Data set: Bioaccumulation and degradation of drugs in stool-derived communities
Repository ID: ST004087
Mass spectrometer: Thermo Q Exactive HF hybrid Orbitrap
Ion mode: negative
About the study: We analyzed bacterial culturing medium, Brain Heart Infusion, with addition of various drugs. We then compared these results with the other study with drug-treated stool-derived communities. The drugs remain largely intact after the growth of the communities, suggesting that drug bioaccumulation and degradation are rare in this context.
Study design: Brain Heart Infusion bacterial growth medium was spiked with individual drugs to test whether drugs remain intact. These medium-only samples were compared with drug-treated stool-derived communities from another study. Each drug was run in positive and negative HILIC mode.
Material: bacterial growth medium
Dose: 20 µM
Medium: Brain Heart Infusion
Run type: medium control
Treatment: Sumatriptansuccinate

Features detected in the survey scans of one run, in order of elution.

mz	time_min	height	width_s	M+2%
232.119	0.80	6.2e5	3	-
283.007	0.80	4.5e5	3	-
233.012	0.80	3.7e5	4	-
195.077	0.80	3.2e5	3	-
496.283	0.80	3.0e5	5	-
467.097	0.80	3.0e5	3	-
317.125	0.80	2.8e5	5	-
420.182	0.80	2.5e5	4	-
441.168	0.80	2.5e5	4	-
509.210	0.80	2.4e5	4	-
154.050	0.80	2.3e5	7	-
214.072	0.80	2.0e5	4	-
394.198	0.80	1.9e5	4	-
345.135	0.80	1.9e5	5	-
272.114	0.80	1.7e5	6	-
343.924	0.80	1.7e5	5	-
311.125	0.80	1.7e5	3	-
193.054	0.80	1.7e5	5	-
245.049	0.80	1.5e5	3	-
221.012	0.80	1.5e5	7	-
353.025	0.80	1.5e5	3	-
134.060	0.80	1.5e5	3	-
315.156	0.80	1.5e5	8	-
281.025	0.80	1.4e5	9	-
306.131	0.80	1.3e5	2	-
356.220	0.80	1.3e5	5	-
180.066	0.80	1.2e6	18	-
219.059	0.80	7.3e5	4	-
251.070	0.80	6.5e5	5	-
362.141	0.80	4.7e5	3	-
184.079	0.80	4.2e5	3	-
156.030	0.80	4.1e5	2	-
248.060	0.80	3.6e5	5	-
366.166	0.80	3.5e5	3	-
221.056	0.80	3.3e5	3	-
297.075	0.80	3.1e5	4	-
182.388	0.80	2.8e5	2	-
171.029	0.80	2.6e5	5	-
370.016	0.80	2.4e5	3	-
229.083	0.80	2.3e5	5	-
179.038	0.80	2.1e5	5	-
220.062	0.80	2.1e5	3	-
94.029	0.80	1.6e5	7	-
179.034	0.80	1.4e5	4	-
134.865	0.80	1.3e5	8	-
79.956	0.80	1.3e5	15	-
133.014	0.80	1.3e5	4	-
196.061	0.81	1.5e6	4	-
84.950	0.81	1.3e6	4	-
301.141	0.81	1.2e6	4	-
329.013	0.81	9.1e5	5	-
295.109	0.81	6.6e5	3	-
112.016	0.81	6.1e5	4	-
357.167	0.81	4.8e5	5	-
189.040	0.81	4.5e5	5	-
328.157	0.81	4.0e5	4	-
227.089	0.81	3.9e5	4	-
197.056	0.81	3.8e5	2	-
303.083	0.81	3.4e5	6	-
183.780	0.81	3.3e5	2	-
96.959	0.81	3.2e5	3	-
157.050	0.81	3.2e5	2	-
246.078	0.81	3.1e5	6	-
102.019	0.81	2.7e5	6	-
127.997	0.81	2.5e5	4	-
297.109	0.81	2.4e5	6	-
372.183	0.81	2.3e5	3	-
413.209	0.81	2.2e5	3	-
354.082	0.81	2.0e5	2	-
267.010	0.81	1.9e5	9	-
110.691	0.81	1.7e5	3	-
304.048	0.81	1.7e5	5	-
154.087	0.81	1.6e5	4	-
257.005	0.81	1.5e5	7	-
427.225	0.81	1.5e5	3	-
133.991	0.81	1.5e5	2	-
129.038	0.81	1.5e5	8	-
219.008	0.81	1.3e5	13	-
216.087	0.82	1.5e6	7	-
374.144	0.82	9.3e5	4	-
331.156	0.82	6.9e5	2	-
194.045	0.82	5.6e5	4	-
138.055	0.82	3.7e5	14	-
325.141	0.82	3.5e5	6	-
324.010	0.82	3.3e5	5	-
169.017	0.82	3.0e5	3	-
196.097	0.82	2.6e5	4	-
226.018	0.82	2.6e5	9	-
240.088	0.82	2.4e5	5	-
212.056	0.82	2.3e5	5	-
491.251	0.82	2.3e5	5	-
439.256	0.82	2.0e5	5	-
252.037	0.82	1.9e5	4	-
228.087	0.82	1.8e5	5	-
187.061	0.82	1.7e5	4	-
293.055	0.82	1.5e5	5	-
152.071	0.82	1.4e5	3	-
321.110	0.82	1.3e5	6	-
224.999	0.82	1.3e5	8	-
371.016	0.82	1.3e5	6	-
167.034	0.82	1.3e5	5	-
480.172	0.82	9.7e5	3	-
151.006	0.82	9.2e5	5	-
243.135	0.82	8.1e5	5	-
257.078	0.82	3.3e5	5	-
410.209	0.82	3.1e5	3	-
247.109	0.82	3.0e5	4	-
145.050	0.82	2.8e5	7	-
424.225	0.82	2.8e5	2	-
271.166	0.82	2.8e5	5	-
269.151	0.82	2.7e5	8	-
230.067	0.82	2.2e5	4	-
260.078	0.82	2.1e5	5	-
72.775	0.82	1.8e5	2	-
72.774	0.82	1.7e5	3	-
315.922	0.82	1.7e5	7	-
282.019	0.82	1.6e5	3	-
96.969	0.82	1.5e5	9	-
295.865	0.82	1.3e5	2	-
342.204	0.83	1.2e6	5	-
254.067	0.83	6.7e5	3	-
425.209	0.83	5.0e5	4	-
246.991	0.83	3.6e5	3	-
148.043	0.83	3.5e5	7	-
256.950	0.83	3.2e5	3	-
290.107	0.83	2.8e5	4	-
119.036	0.83	2.5e5	2	-
467.081	0.83	2.4e5	2	-
215.053	0.83	1.9e5	3	-
289.120	0.83	1.8e5	7	-
444.156	0.83	1.8e5	2	-
172.991	0.83	1.5e5	4	-
538.294	0.83	1.5e5	3	-
446.292	0.83	1.3e5	3	-
447.192	0.83	1.3e5	2	-
285.146	0.83	1.3e5	13	-
349.013	0.83	1.3e5	7	-
229.119	0.84	1.5e6	5	-
231.077	0.84	1.0e6	5	-
283.130	0.84	6.8e5	10	-
194.996	0.84	6.6e5	7	-
389.052	0.84	4.9e5	7	-
200.056	0.84	4.0e5	3	-
316.119	0.84	2.0e5	4	-
456.195	0.84	1.8e5	2	-
286.177	0.84	1.7e5	4	-
155.001	0.84	1.5e5	7	-
160.935	0.84	1.4e5	5	-
218.997	0.84	1.3e5	6	-
263.034	0.84	1.3e5	7	-
110.999	0.85	8.7e5	2	-
332.059	0.85	8.4e5	5	-
425.173	0.85	5.4e5	3	-
173.062	0.85	4.4e5	6	-
182.028	0.85	4.0e5	7	-
303.099	0.85	3.3e5	5	-
215.067	0.85	2.7e5	4	-
149.024	0.85	2.3e5	6	-
239.997	0.85	2.0e5	5	-
194.988	0.85	1.8e5	26	-
361.096	0.85	1.7e5	3	-
487.144	0.85	1.6e5	3	-
154.033	0.85	1.4e5	5	-
153.066	0.85	1.4e5	4	-
141.018	0.85	1.4e5	4	-
343.113	0.85	1.3e5	7	-
325.119	0.85	1.2e6	5	-
257.067	0.85	4.7e5	6	-
288.109	0.85	4.3e5	4	-
276.113	0.85	3.6e5	9	-
262.097	0.85	3.5e5	5	-
334.056	0.85	3.3e5	5	-
217.065	0.85	2.4e5	5	-
237.088	0.85	1.9e5	5	-
128.959	0.85	1.6e5	6	-
188.073	0.85	1.6e5	3	-
359.078	0.85	1.6e5	3	-
134.046	0.86	8.4e5	6	-
114.019	0.86	7.0e5	5	-
253.083	0.86	5.2e5	4	-
129.018	0.86	4.3e5	3	-
296.082	0.86	3.7e5	5	-
243.081	0.86	3.6e5	3	-
304.079	0.86	3.3e5	5	-
135.010	0.86	2.5e5	5	-
199.072	0.86	2.5e5	7	-
242.086	0.86	1.9e5	4	-
136.991	0.87	1.5e6	3	-
182.045	0.87	6.1e5	7	-
601.159	0.87	2.6e5	3	-
567.247	0.87	2.2e5	4	-
89.004	0.87	1.8e5	6	-
308.081	0.87	1.8e5	5	-
438.165	0.87	1.3e5	8	-
538.209	0.87	7.6e5	3	-
143.034	0.87	5.7e5	6	-
75.008	0.87	2.8e5	9	-
303.131	0.87	1.7e5	5	-
432.181	0.87	1.5e5	3	-
241.083	0.88	1.4e6	5	-
272.104	0.88	1.0e6	6	-
318.110	0.88	9.2e5	5	-
272.125	0.88	8.8e5	4	-
277.060	0.88	8.5e5	7	-
341.044	0.88	8.4e5	4	-
355.076	0.88	4.1e5	4	-
301.083	0.88	3.6e5	4	-
279.057	0.88	3.2e5	6	-
127.039	0.88	3.1e5	12	-
206.944	0.88	2.3e5	2	-
143.045	0.88	2.2e5	6	-
105.016	0.88	2.1e5	3	-
223.109	0.88	1.9e5	9	-
357.130	0.88	1.4e5	3	-
169.061	0.89	1.0e6	5	-
514.231	0.89	5.1e5	4	-
169.098	0.89	2.3e5	4	-
169.014	0.89	1.5e5	3	-
242.093	0.89	1.5e5	5	-
468.247	0.89	1.3e6	4	-
260.104	0.89	1.3e6	5	-
483.212	0.89	7.7e5	3	-
277.096	0.89	4.6e5	5	-
100.039	0.90	1.3e6	3	-
275.104	0.90	1.2e6	4	-
309.109	0.90	9.3e5	6	-
482.263	0.90	8.4e5	4	-
286.141	0.90	8.2e5	6	-
219.077	0.90	5.7e5	5	-
204.087	0.90	2.1e5	3	-
325.044	0.90	2.0e5	4	-
181.061	0.90	1.7e5	9	-
60.280	0.91	5.1e5	5	-
197.129	0.91	4.8e5	5	-
242.117	0.91	4.0e5	5	-
140.035	0.91	3.5e5	11	-
386.113	0.91	3.5e5	2	-
142.050	0.91	3.5e5	10	-
477.246	0.91	2.4e5	3	-
168.066	0.91	2.1e5	7	-
133.050	0.91	1.8e5	13	-
271.040	0.91	1.7e5	3	-
278.109	0.91	1.4e5	5	-
331.115	0.92	1.5e6	2	-
186.040	0.92	9.5e5	7	-
60.279	0.92	5.1e5	5	-
80.964	0.92	3.9e5	5	-
171.946	0.92	3.3e5	3	-
99.044	0.92	1.8e5	4	-
181.050	0.92	1.1e6	4	-
505.229	0.92	8.0e5	4	-
190.076	0.92	7.4e5	2	-
316.151	0.92	5.7e5	3	-
362.136	0.92	4.8e5	2	-
271.096	0.92	4.4e5	4	-
247.099	0.92	3.7e5	3	-
181.098	0.92	3.4e5	4	-
269.114	0.92	3.2e5	5	-
517.231	0.92	2.8e5	3	-
386.157	0.92	2.7e5	5	-
264.037	0.92	2.0e5	5	-
227.103	0.92	1.8e5	3	-
175.024	0.92	1.7e5	2	-
61.987	0.93	1.4e6	8	-
115.020	0.93	1.3e6	4	-
173.045	0.93	1.3e6	10	-
172.061	0.93	1.2e6	9	-
202.072	0.93	8.1e5	11	-
245.984	0.93	6.3e5	4	-
385.071	0.93	6.1e5	3	-
263.104	0.93	5.8e5	6	-
287.125	0.93	5.8e5	24	-
159.029	0.93	5.2e5	12	-
94.994	0.93	5.1e5	5	-
278.981	0.93	4.8e5	2	-
135.026	0.93	4.4e5	3	-
114.024	0.93	4.4e5	2	-
119.034	0.93	4.3e5	2	-
144.959	0.93	4.2e5	2	-
128.071	0.93	4.0e5	9	-
79.956	0.93	3.7e5	4	-
127.000	0.93	3.7e5	3	-
198.023	0.93	3.6e5	5	-
161.026	0.93	3.3e5	3	-
231.967	0.93	3.0e5	2	-
350.136	0.93	2.9e5	2	-
172.007	0.93	1.7e5	6	-
239.015	0.93	1.5e5	5	-
353.135	0.94	1.3e6	3	-
330.167	0.94	1.2e6	3	-
201.038	0.94	1.2e6	3	-
232.975	0.94	1.0e6	3	-
316.121	0.94	9.1e5	4	-
254.080	0.94	8.9e5	4	-
89.260	0.94	6.8e5	2	-
88.788	0.94	6.7e5	2	-
156.030	0.94	5.8e5	2	-
363.141	0.94	5.0e5	3	-
415.220	0.94	4.6e5	5	-
157.011	0.94	4.3e5	3	-
182.118	0.94	3.3e5	5	-
323.007	0.94	3.1e5	2	-
213.124	0.94	3.1e5	2	-
253.093	0.94	2.6e5	2	-
241.974	0.94	2.0e5	2	-
186.045	0.94	9.9e5	6	-
366.177	0.94	7.3e5	3	-
460.230	0.94	7.2e5	3	-
332.097	0.94	5.9e5	2	-
71.013	0.94	4.4e5	5	-
256.077	0.94	3.6e5	2	-
92.995	0.94	2.8e5	6	-
155.034	0.94	1.7e5	4	-
179.056	0.95	1.1e6	3	-
281.099	0.95	1.0e6	3	-
87.008	0.95	9.8e5	4	-
160.061	0.95	5.9e5	4	-
229.033	0.95	4.8e5	3	-
244.968	0.95	4.6e5	5	-
302.065	0.95	4.4e5	3	-
308.135	0.95	3.5e5	3	-
408.168	0.95	3.3e5	2	-
149.070	0.95	3.3e5	2	-
122.975	0.95	3.0e5	8	-
223.020	0.95	3.0e5	11	-
298.177	0.95	2.9e5	8	-
159.007	0.95	2.2e5	2	-
354.204	0.96	1.3e6	14	-
88.039	0.96	3.3e5	8	-
258.008	0.96	3.0e5	6	-
255.026	0.96	2.9e5	5	-
260.970	0.96	1.1e6	3	-
263.125	0.97	7.0e5	4	-
290.034	0.97	6.0e5	5	-
152.986	0.97	4.2e5	4	-
99.925	0.97	3.9e5	9	-
410.249	0.97	3.2e5	12	-
116.664	0.98	1.2e6	5	-
117.375	0.98	1.2e6	5	-
392.204	0.98	1.0e6	3	-
98.024	0.98	6.7e5	5	-
260.023	0.98	4.3e5	4	-
232.028	0.98	3.5e5	7	-
114.055	0.98	3.4e5	12	-
269.034	0.98	3.4e5	6	-
231.012	0.98	8.2e5	7	-
235.046	0.98	6.6e5	4	-
265.093	0.98	3.6e5	5	-
89.030	0.98	2.8e5	10	-
472.230	0.99	7.1e5	5	-
128.996	0.99	3.5e5	9	-
100.003	0.99	2.9e5	7	-
347.193	1.00	8.6e5	4	-
390.180	1.00	4.6e5	14	-
350.139	1.00	4.0e5	3	-
446.214	1.00	3.8e5	6	-
355.207	1.00	2.7e5	10	-
409.246	1.00	1.0e6	16	-
119.025	1.00	5.5e5	3	-
257.947	1.00	4.8e5	8	-
245.084	1.00	3.9e5	3	-
313.102	1.00	3.3e5	2	-
287.957	1.00	2.5e5	2	-
144.991	1.01	6.7e5	17	-
209.070	1.01	6.1e5	5	-
273.002	1.01	5.5e5	4	-
220.065	1.01	5.5e5	13	-
341.088	1.01	4.6e5	7	-
258.031	1.01	3.4e5	4	-
131.090	1.02	6.2e5	7	-
165.022	1.02	5.8e5	11	-
271.963	1.02	5.2e5	4	-
287.086	1.02	4.1e5	3	-
193.995	1.02	3.2e5	5	-
185.006	1.02	2.9e5	5	-
263.104	1.02	2.7e5	3	-
240.017	1.02	2.5e5	6	-
216.944	1.02	1.4e6	6	-
215.103	1.02	5.9e5	7	-
273.073	1.02	5.2e5	5	-
345.094	1.02	4.3e5	3	-
449.204	1.02	3.5e5	2	-
179.997	1.02	3.2e5	3	-
182.118	1.02	2.5e5	8	-
344.154	1.02	2.3e5	5	-
88.788	1.02	1.6e5	5	-
274.120	1.04	4.2e5	9	-
135.026	1.04	3.8e5	4	-
263.044	1.04	3.4e5	5	-
209.004	1.04	3.1e5	5	-
319.038	1.04	2.6e5	3	-
191.014	1.04	1.9e5	7	-
128.931	1.05	9.6e5	7	-
92.995	1.05	2.6e5	7	-
226.072	1.05	1.3e6	6	-
343.151	1.05	1.2e6	7	-
425.241	1.05	1.2e6	10	-
399.189	1.05	9.8e5	3	-
152.035	1.05	5.8e5	7	-
187.941	1.05	2.7e5	15	-
